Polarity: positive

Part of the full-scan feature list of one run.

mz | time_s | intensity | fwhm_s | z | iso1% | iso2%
282.635 | 431 | 3.7e4 | 4 | 2 | 25 | -
572.368 | 432 | 1.1e5 | 5 | 1 | 22 | 4
341.178 | 432 | 9.0e4 | 2 | 1 | 17 | -
303.231 | 433 | 3.2e5 | 3 | 1 | 17 | 2
466.335 | 434 | 5.5e6 | 4 | - | - | -
461.234 | 434 | 9.6e4 | 4 | 1 | 17 | -
445.269 | 434 | 6.7e4 | 3 | 1 | 19 | -
312.327 | 434 | 5.9e4 | 3 | 1 | 19 | 2
448.318 | 434 | 5.7e4 | 3 | - | - | -
488.538 | 434 | 5.0e4 | 3 | - | - | -
466.942 | 434 | 4.9e4 | 3 | - | - | -
467.336 | 434 | 2.9e6 | 4 | 1 | 40 | 8
488.312 | 434 | 1.4e6 | 3 | 1 | 18 | 7
466.549 | 434 | 7.1e5 | 3 | 1 | 21 | -
466.719 | 434 | 2.9e5 | 3 | - | - | -
294.315 | 434 | 2.3e5 | 3 | 1 | 17 | 2
466.827 | 434 | 2.3e5 | 3 | - | - | -
485.303 | 434 | 2.2e5 | 3 | 2 | 48 | -
252.643 | 434 | 2.1e5 | 4 | 2 | 21 | -
504.280 | 434 | 1.7e5 | 4 | 1 | 17 | 7
467.730 | 434 | 1.3e5 | 3 | - | - | -
931.648 | 434 | 1.1e5 | 3 | 1 | 45 | 20
969.595 | 434 | 8.9e4 | 3 | 1 | 49 | 24
468.004 | 434 | 4.9e4 | 3 | - | - | -
392.292 | 434 | 3.8e4 | 3 | 1 | 18 | -
522.248 | 434 | 5.1e4 | 5 | 1 | 23 | 38
508.377 | 435 | 3.8e5 | 3 | 1 | 20 | -
510.391 | 435 | 3.3e5 | 3 | 1 | 20 | 2
530.359 | 436 | 7.0e4 | 3 | 1 | 20 | -
532.378 | 436 | 1.4e5 | 3 | 1 | 19 | -
725.554 | 437 | 7.8e4 | 4 | 1 | 34 | 12
279.233 | 438 | 4.7e4 | 3 | 1 | 17 | -
492.345 | 439 | 4.1e5 | 3 | 1 | 19 | 5
514.325 | 439 | 4.1e4 | 3 | 1 | 22 | -
377.265 | 440 | 4.2e4 | 3 | 1 | 18 | -
263.237 | 440 | 3.8e4 | 3 | 1 | 18 | -
125.986 | 444 | 4.5e4 | 18 | 1 | 4 | -
735.417 | 445 | 4.9e4 | 3 | 1 | 35 | -
492.345 | 446 | 3.3e5 | 3 | 1 | 18 | 7
514.326 | 446 | 3.9e4 | 4 | 1 | 21 | -
329.246 | 448 | 9.7e5 | 3 | 1 | 18 | 2
367.194 | 448 | 2.6e5 | 3 | 1 | 16 | -
385.167 | 448 | 1.1e5 | 3 | 1 | 20 | 34
373.210 | 448 | 9.7e4 | 3 | 1 | 18 | 2
725.554 | 448 | 7.8e4 | 6 | - | - | -
311.236 | 448 | 6.5e4 | 2 | 1 | 19 | -
480.345 | 449 | 4.8e4 | 4 | 1 | 20 | -
214.920 | 450 | 7.1e5 | 1 | - | - | -
84.960 | 450 | 5.4e5 | 1 | - | - | -
237.222 | 453 | 4.9e4 | 2 | - | - | -
735.396 | 453 | 7.8e5 | 3 | 1 | 38 | 14
742.501 | 453 | 5.0e5 | 2 | 1 | 37 | 7
719.425 | 454 | 3.3e6 | 4 | 1 | 58 | 13
714.469 | 454 | 5.9e5 | 2 | 1 | 36 | 7
473.192 | 454 | 3.8e5 | 2 | 1 | 20 | 3
719.696 | 454 | 2.3e5 | 3 | 1 | 28 | 4
307.129 | 454 | 1.1e5 | 2 | 1 | 13 | 3
719.910 | 454 | 8.9e4 | 3 | 1 | 32 | -
719.806 | 454 | 7.9e4 | 2 | - | - | -
720.043 | 454 | 5.6e4 | 3 | 1 | 57 | -
741.403 | 455 | 7.1e4 | 3 | - | - | -
717.409 | 455 | 2.5e6 | 2 | 1 | 42 | -
343.196 | 455 | 2.5e5 | 3 | 1 | 16 | 2
733.380 | 455 | 2.2e5 | 2 | 1 | 34 | -
361.166 | 455 | 2.2e5 | 4 | 1 | 19 | 33
717.678 | 455 | 1.1e5 | 2 | 1 | 26 | -
259.170 | 455 | 9.8e4 | 3 | 1 | 17 | -
717.892 | 455 | 4.1e4 | 2 | - | - | -
327.216 | 455 | 4.0e4 | 3 | 1 | 29 | 14
305.248 | 456 | 2.8e6 | 3 | 1 | 20 | 1
287.239 | 456 | 3.2e5 | 3 | - | - | -
725.554 | 456 | 2.7e5 | 3 | 1 | 25 | -
778.534 | 456 | 2.0e5 | 3 | 1 | 37 | -
703.572 | 456 | 1.9e5 | 10 | 1 | 30 | 10
349.211 | 456 | 1.2e5 | 4 | 1 | 17 | -
808.582 | 456 | 1.1e5 | 3 | 1 | 36 | -
269.227 | 456 | 1.0e5 | 3 | - | - | -
802.536 | 456 | 7.3e4 | 3 | 1 | 36 | -
305.562 | 456 | 6.1e4 | 3 | 1 | 17 | -
786.597 | 456 | 5.6e4 | 37 | 1 | 33 | -
221.154 | 456 | 5.1e4 | 3 | 1 | 12 | -
760.582 | 456 | 1.1e5 | 43 | 1 | 34 | 6
788.614 | 456 | 6.0e4 | 35 | 1 | 35 | -
270.279 | 456 | 5.3e4 | 3 | 1 | 16 | -
480.346 | 456 | 1.6e5 | 3 | 1 | 20 | 5
715.394 | 457 | 5.9e5 | 2 | 1 | 36 | -
331.264 | 460 | 3.4e5 | 2 | 1 | 19 | 2
387.182 | 460 | 4.4e4 | 3 | 1 | 22 | 35
368.426 | 461 | 2.9e5 | 3 | 1 | 20 | 2
725.554 | 462 | 4.0e5 | 3 | - | - | -
263.237 | 462 | 3.7e5 | 3 | 1 | 15 | -
778.534 | 462 | 3.3e5 | 3 | 1 | 37 | -
780.551 | 462 | 3.0e5 | 3 | 1 | 32 | -
810.596 | 462 | 1.8e5 | 3 | 1 | 36 | 8
808.582 | 462 | 1.6e5 | 3 | 1 | 36 | -
802.536 | 462 | 9.7e4 | 3 | 1 | 36 | -
245.227 | 462 | 8.8e4 | 3 | 1 | 15 | -
832.579 | 462 | 7.7e4 | 3 | - | - | -
854.563 | 462 | 5.0e4 | 3 | 1 | 40 | 12
319.195 | 462 | 4.2e4 | 3 | 1 | 17 | -
804.549 | 462 | 2.9e5 | 3 | 1 | 38 | -
752.521 | 462 | 2.1e5 | 3 | 1 | 35 | 11
337.169 | 462 | 1.9e5 | 4 | 1 | 17 | 35
828.550 | 462 | 7.4e4 | 3 | 1 | 39 | 16
313.275 | 465 | 9.8e4 | 3 | 1 | 16 | 2
510.354 | 468 | 7.4e4 | 3 | 1 | 22 | 3
282.222 | 468 | 1.2e5 | 2 | 1 | 18 | -
576.409 | 468 | 5.3e4 | 79 | - | - | -
552.401 | 468 | 5.7e4 | 3 | 1 | 24 | -
339.291 | 470 | 1.1e5 | 3 | 1 | 17 | -
357.299 | 470 | 6.4e4 | 3 | 1 | 18 | -
379.282 | 470 | 4.4e4 | 3 | 1 | 18 | -
265.253 | 470 | 4.4e4 | 3 | 1 | 16 | -
536.370 | 470 | 5.7e4 | 4 | - | - | -
198.185 | 471 | 5.9e4 | 105 | - | - | -
433.270 | 471 | 5.2e4 | 9 | - | - | -
307.264 | 471 | 4.3e4 | 2 | 1 | 18 | -
90.508 | 472 | 4.1e4 | 24 | - | - | -
473.264 | 472 | 9.3e4 | 8 | - | - | -
139.988 | 476 | 1.3e5 | 26 | - | - | -
141.984 | 476 | 4.6e4 | 26 | - | - | -
494.586 | 479 | 8.7e4 | 4 | 1 | 16 | -
538.324 | 479 | 7.7e4 | 4 | 1 | 20 | -
494.363 | 479 | 1.6e6 | 4 | 1 | 24 | -
516.344 | 479 | 6.1e5 | 4 | 1 | 20 | -
675.542 | 481 | 1.4e5 | 9 | 1 | 33 | 5
520.375 | 481 | 2.3e5 | 4 | 1 | 22 | -
758.567 | 481 | 8.5e4 | 44 | 1 | 29 | -
542.357 | 481 | 7.5e4 | 4 | 1 | 21 | -
730.535 | 481 | 6.8e4 | 32 | 1 | 34 | -
496.376 | 482 | 1.2e5 | 3 | 1 | 20 | 2
518.357 | 482 | 5.5e4 | 4 | 1 | 22 | -
406.328 | 482 | 1.1e5 | 6 | 1 | 20 | 3
338.342 | 482 | 7.5e4 | 4 | 1 | 18 | -
473.264 | 486 | 3.8e4 | 13 | - | - | -
701.556 | 487 | 4.3e4 | 11 | - | - | -
806.566 | 489 | 3.6e5 | 11 | 1 | 34 | -
854.567 | 489 | 7.3e4 | 3 | 1 | 43 | 17
828.550 | 489 | 1.1e6 | 3 | 1 | 39 | 15
782.565 | 489 | 6.9e5 | 3 | 1 | 30 | 11
804.549 | 489 | 5.7e5 | 3 | 1 | 38 | -
778.534 | 489 | 4.9e5 | 3 | 1 | 38 | -
725.554 | 489 | 4.3e5 | 3 | 1 | 30 | 8
780.551 | 489 | 4.2e5 | 3 | 1 | 29 | -
808.582 | 489 | 2.6e5 | 3 | 1 | 34 | -
810.596 | 489 | 2.6e5 | 3 | 1 | 36 | -
723.539 | 489 | 2.1e5 | 3 | 1 | 36 | -
752.521 | 489 | 1.7e5 | 3 | 1 | 32 | 14
697.523 | 489 | 1.6e5 | 3 | 1 | 34 | 6
756.551 | 489 | 1.4e5 | 43 | 1 | 34 | -
832.578 | 489 | 1.3e5 | 3 | 1 | 29 | 17
766.563 | 489 | 5.3e4 | 3 | 1 | 32 | 51
493.312 | 489 | 4.7e4 | 52 | - | - | -
802.535 | 489 | 4.3e4 | 3 | 1 | 29 | -
495.246 | 489 | 4.3e4 | 3 | 1 | 19 | 3
537.339 | 489 | 3.9e4 | 14 | - | - | -
437.201 | 489 | 3.8e4 | 3 | 1 | 17 | -
449.287 | 490 | 4.0e4 | 69 | 1 | 21 | 4
196.171 | 494 | 1.9e5 | 76 | - | - | -
473.300 | 494 | 1.1e5 | 2 | 1 | 21 | 3
451.317 | 494 | 6.4e4 | 2 | 1 | 20 | 3
804.549 | 511 | 1.9e5 | 15 | 1 | 39 | -
783.572 | 511 | 1.6e5 | 6 | - | - | -
561.412 | 512 | 3.8e4 | 4 | 1 | 31 | 6
413.266 | 516 | 5.0e5 | 3 | 1 | 20 | 2
391.285 | 516 | 7.7e4 | 3 | 1 | 21 | 8
780.550 | 521 | 7.6e4 | 7 | 1 | 41 | -
758.567 | 522 | 1.3e5 | 39 | 1 | 40 | -
784.581 | 526 | 7.7e4 | 11 | 1 | 38 | -
338.342 | 526 | 1.3e5 | 3 | 1 | 19 | 2
732.551 | 527 | 8.1e4 | 13 | - | - | -
279.097 | 540 | 4.7e4 | 2 | - | - | -
429.373 | 614 | 5.4e4 | 3 | - | - | -
102.128 | 631 | 3.8e4 | 3 | 1 | 5 | -
124.088 | 631 | 2.2e5 | 141 | - | - | -
118.123 | 631 | 4.6e4 | 6 | 1 | 5 | -
144.984 | 635 | 1.4e6 | 2 | - | - | -
146.982 | 635 | 7.0e5 | 2 | 1 | 3 | -
537.340 | 635 | 7.6e4 | 3 | 1 | 23 | 4
493.312 | 635 | 7.3e4 | 3 | 1 | 23 | -
581.367 | 635 | 6.7e4 | 3 | 1 | 27 | 4
449.288 | 635 | 5.2e4 | 3 | 1 | 22 | -
145.984 | 635 | 4.7e4 | 2 | - | - | -
625.392 | 635 | 4.3e4 | 3 | 1 | 30 | 5
103.956 | 635 | 8.2e5 | 2 | 1 | 1 | 39
226.952 | 635 | 3.8e4 | 2 | - | - | -
850.552 | 636 | 6.2e5 | 1 | - | - | -
876.569 | 636 | 3.0e5 | 1 | 1 | 36 | -
848.542 | 636 | 2.7e5 | 1 | 1 | 38 | -
798.541 | 636 | 1.8e5 | 1 | 1 | 29 | -
878.581 | 636 | 1.1e5 | 1 | 1 | 26 | 7
824.552 | 636 | 1.1e5 | 1 | 1 | 29 | 29
782.851 | 636 | 1.0e5 | 2 | - | - | -
802.536 | 636 | 7.4e4 | 2 | - | - | -
852.558 | 636 | 5.6e4 | 1 | - | - | -
874.553 | 636 | 5.0e4 | 1 | - | - | -
828.550 | 636 | 4.7e4 | 2 | - | - | -
808.872 | 636 | 4.3e4 | 1 | - | - | -
723.493 | 636 | 3.7e4 | 2 | - | - | -
782.565 | 636 | 2.4e6 | 2 | 1 | 43 | -
